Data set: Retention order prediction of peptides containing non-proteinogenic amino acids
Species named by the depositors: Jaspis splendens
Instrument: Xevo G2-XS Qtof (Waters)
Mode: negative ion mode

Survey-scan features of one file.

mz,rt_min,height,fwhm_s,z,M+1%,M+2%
649.177,2.33,3.9e2,1,-,-,-
758.197,2.33,2.7e2,1,-,-,-
145.929,2.33,3.9e2,1,-,-,-
197.807,2.33,4.1e2,2,-,-,-
116.930,2.33,3.2e2,3,-,-,-
386.030,2.34,3.0e2,1,-,-,-
91.003,2.34,2.8e2,2,-,-,-
197.809,2.34,6.5e2,2,-,-,-
195.813,2.34,4.7e2,2,-,-,-
790.210,2.34,3.7e2,1,-,-,-
741.194,2.34,3.6e2,1,-,-,-
757.179,2.34,4.6e2,1,-,-,-
91.006,2.35,4.0e2,1,-,-,-
235.926,2.35,3.1e2,1,-,-,-
195.814,2.36,4.6e2,1,-,-,-
741.174,2.37,2.9e2,1,-,-,-
795.166,2.37,3.1e2,2,-,-,-
741.201,2.37,6.4e2,1,-,-,-
101.942,2.37,4.4e2,1,-,-,-
135.045,2.37,6.5e2,1,-,-,-
101.938,2.38,2.9e2,1,-,-,-
789.208,2.38,5.6e2,0,-,-,-
197.806,2.38,4.4e2,1,-,-,-
235.929,2.38,4.0e2,1,-,-,-
165.056,2.38,3.0e2,1,-,-,-
135.049,2.38,6.2e2,1,-,-,-
742.198,2.38,4.7e2,1,1,30,-
116.927,2.38,4.3e2,1,-,-,-
812.123,2.38,3.2e2,1,-,-,-
146.938,2.39,3.2e2,3,-,-,-
742.187,2.39,4.1e2,1,-,-,-
472.029,2.39,3.3e2,1,-,-,-
195.817,2.39,2.9e2,1,-,-,-
665.156,2.39,3.2e2,2,-,-,-
329.093,2.40,6.6e2,1,-,-,-
315.073,2.40,3.7e2,2,-,-,-
773.194,2.40,4.0e2,1,-,-,-
812.109,2.40,3.4e2,2,-,-,-
235.932,2.40,3.9e2,0,-,-,-
797.180,2.40,4.4e2,1,-,-,-
197.809,2.40,4.4e2,3,-,-,-
454.049,2.40,2.7e2,1,-,-,-
774.185,2.40,3.5e2,0,-,-,-
315.079,2.40,3.4e2,1,-,-,-
773.174,2.41,3.7e2,1,-,-,-
791.198,2.42,4.9e2,1,-,-,-
475.110,2.42,5.6e2,2,1,28,-
665.157,2.42,5.4e2,1,-,-,-
812.133,2.42,4.8e2,1,-,-,-
315.072,2.42,3.2e2,2,-,-,-
235.931,2.42,4.3e2,1,-,-,-
665.169,2.42,3.8e2,2,-,-,-
775.196,2.43,4.4e2,2,1,32,-
343.108,2.43,3.1e2,1,-,-,-
797.165,2.43,3.5e2,1,-,-,-
812.118,2.43,5.8e2,2,1,70,-
297.093,2.43,2.7e2,0,-,-,-
235.926,2.43,2.8e2,1,-,-,-
777.196,2.44,2.9e2,1,-,-,-
743.210,2.44,2.8e2,1,-,-,-
101.942,2.44,2.8e2,1,-,-,-
475.102,2.44,4.7e2,0,-,-,-
774.190,2.44,3.6e2,1,-,-,-
145.933,2.44,3.3e2,2,-,-,-
777.180,2.45,3.8e2,2,-,-,-
773.211,2.45,4.1e2,1,1,70,66
195.812,2.45,4.0e2,4,-,-,-
91.003,2.45,2.7e2,3,-,-,-
163.005,2.45,2.6e2,1,-,-,-
665.167,2.45,5.2e2,0,-,-,-
475.117,2.45,3.6e2,3,-,-,-
343.114,2.45,3.2e2,2,-,-,-
116.928,2.45,4.4e2,2,-,-,-
797.175,2.45,5.7e2,2,-,-,-
101.943,2.45,2.8e2,1,-,-,-
315.077,2.46,3.8e2,1,-,-,-
812.105,2.46,3.7e2,2,-,-,-
197.814,2.46,2.7e2,0,-,-,-
796.183,2.46,5.5e2,2,-,-,-
665.180,2.46,3.3e2,1,-,-,-
742.218,2.46,3.2e2,1,-,-,-
665.162,2.47,3.6e2,2,-,-,-
125.872,2.47,2.8e2,2,-,-,-
315.072,2.47,3.1e2,1,-,-,-
778.172,2.47,3.0e2,0,-,-,-
812.117,2.47,4.8e2,1,-,-,-
102.955,2.47,2.9e2,0,-,-,-
299.049,2.48,2.7e2,1,-,-,-
315.080,2.48,3.0e2,1,-,-,-
475.106,2.48,3.8e2,1,-,-,-
197.807,2.48,3.6e2,2,-,-,-
777.178,2.48,3.5e2,1,-,-,-
91.004,2.49,2.7e2,2,-,-,-
743.212,2.49,2.9e2,1,-,-,-
758.182,2.49,5.2e2,1,-,-,-
775.191,2.49,2.8e2,1,-,-,-
299.055,2.50,2.9e2,1,-,-,-
299.042,2.51,2.8e2,1,-,-,-
789.225,2.52,3.4e2,1,1,21,-
742.189,2.52,2.8e2,1,-,-,-
758.197,2.52,3.3e2,1,-,-,-
299.047,2.53,3.1e2,3,-,-,-
315.109,2.53,6.5e2,1,-,-,-
91.005,2.53,4.1e2,1,-,-,-
195.816,2.53,3.6e2,1,-,-,-
235.927,2.54,6.6e2,1,-,-,-
197.805,2.54,2.7e2,1,-,-,-
145.930,2.55,5.8e2,3,-,-,-
787.197,2.55,3.5e2,1,1,29,-
195.811,2.55,3.8e2,4,-,-,-
773.179,2.55,3.4e2,1,-,-,-
101.945,2.55,4.6e2,1,-,-,-
761.224,2.55,3.1e2,2,-,-,-
197.808,2.56,5.1e2,1,-,-,-
235.930,2.56,3.2e2,1,-,-,-
145.935,2.56,5.2e2,1,-,-,-
145.928,2.57,4.0e2,1,-,-,-
760.204,2.57,4.8e2,2,-,-,-
145.931,2.57,4.0e2,1,-,-,-
757.182,2.57,5.9e2,1,-,-,-
102.951,2.57,3.9e2,1,-,-,-
101.942,2.57,3.4e2,1,-,-,-
199.807,2.57,2.8e2,2,-,-,-
116.931,2.57,2.8e2,2,-,-,-
102.946,2.58,4.2e2,1,-,-,-
760.225,2.58,3.4e2,1,-,-,-
169.018,2.59,3.3e2,1,-,-,-
145.934,2.59,4.0e2,1,-,-,-
741.192,2.59,3.7e2,1,-,-,-
195.807,2.60,3.9e2,1,-,-,-
197.813,2.60,3.7e2,2,-,-,-
153.028,2.60,2.8e2,1,-,-,-
235.929,2.60,3.9e2,2,-,-,-
146.936,2.60,2.7e2,1,-,-,-
153.017,2.61,4.2e2,3,-,-,-
125.872,2.61,3.8e2,2,-,-,-
197.809,2.61,6.0e2,3,-,-,-
169.015,2.63,4.0e2,2,-,-,-
217.080,2.63,2.8e2,2,-,-,-
716.028,2.64,4.3e2,2,-,-,-
461.882,2.64,4.7e2,1,-,-,-
258.038,2.64,4.5e2,1,-,-,-
242.016,2.64,4.4e2,1,-,-,-
459.885,2.64,5.1e2,1,-,-,-
145.932,2.64,3.3e2,1,-,-,-
444.982,2.64,3.2e2,3,-,-,-
461.980,2.65,2.6e2,1,-,-,-
602.108,2.65,3.8e2,1,-,-,-
80.963,2.65,3.5e2,1,-,-,-
333.055,2.65,3.2e2,1,-,-,-
283.032,2.66,3.8e2,1,-,-,-
444.973,2.66,3.4e2,2,-,-,-
80.969,2.66,3.2e2,1,-,-,-
258.037,2.66,3.7e2,1,-,-,-
716.037,2.66,3.3e2,1,-,-,-
174.067,2.66,5.9e2,3,-,-,-
602.104,2.67,4.5e2,2,-,-,-
443.970,2.67,4.0e2,2,-,-,-
257.039,2.67,5.8e2,1,-,-,-
463.888,2.67,2.7e2,2,-,-,-
763.145,2.67,2.7e2,1,1,26,-
461.894,2.68,6.6e2,2,-,-,-
489.970,2.68,3.5e2,1,-,-,-
716.042,2.68,2.7e2,1,-,-,-
174.068,2.68,6.0e2,1,-,-,-
146.059,2.68,5.4e2,1,-,-,-
444.988,2.68,4.8e2,1,-,-,-
302.043,2.68,4.9e2,1,-,-,-
197.808,2.68,4.2e2,1,-,-,-
463.100,2.68,3.9e2,1,-,-,-
195.820,2.69,3.7e2,1,-,-,-
235.925,2.69,3.3e2,1,-,-,-
146.939,2.70,2.9e2,0,-,-,-
102.949,2.70,2.9e2,1,-,-,-
600.108,2.70,6.1e2,1,-,-,-
169.017,2.70,3.4e2,1,-,-,-
195.809,2.70,5.3e2,1,-,-,-
257.043,2.71,3.0e2,1,-,-,-
235.922,2.71,3.5e2,1,-,-,-
169.013,2.71,2.7e2,1,-,-,-
145.931,2.71,5.2e2,2,-,-,-
599.095,2.72,6.4e2,1,-,-,-
398.974,2.72,4.8e2,1,-,-,-
235.927,2.73,3.2e2,1,-,-,-
599.112,2.73,3.3e2,1,-,-,-
125.876,2.74,3.4e2,1,-,-,-
282.014,2.74,2.9e2,1,-,-,-
282.025,2.74,5.0e2,1,-,-,-
256.044,2.75,5.6e2,1,-,-,-
101.940,2.75,3.4e2,1,-,-,-
301.041,2.75,5.5e2,1,-,-,-
235.928,2.75,3.5e2,1,-,-,-
145.933,2.76,4.1e2,2,-,-,-
256.040,2.77,3.3e2,1,-,-,-
197.814,2.77,5.3e2,1,-,-,-
235.927,2.77,3.8e2,1,-,-,-
145.937,2.77,3.0e2,1,-,-,-
116.929,2.78,4.5e2,2,-,-,-
199.805,2.78,3.1e2,4,-,-,-
197.807,2.79,6.0e2,1,-,-,-
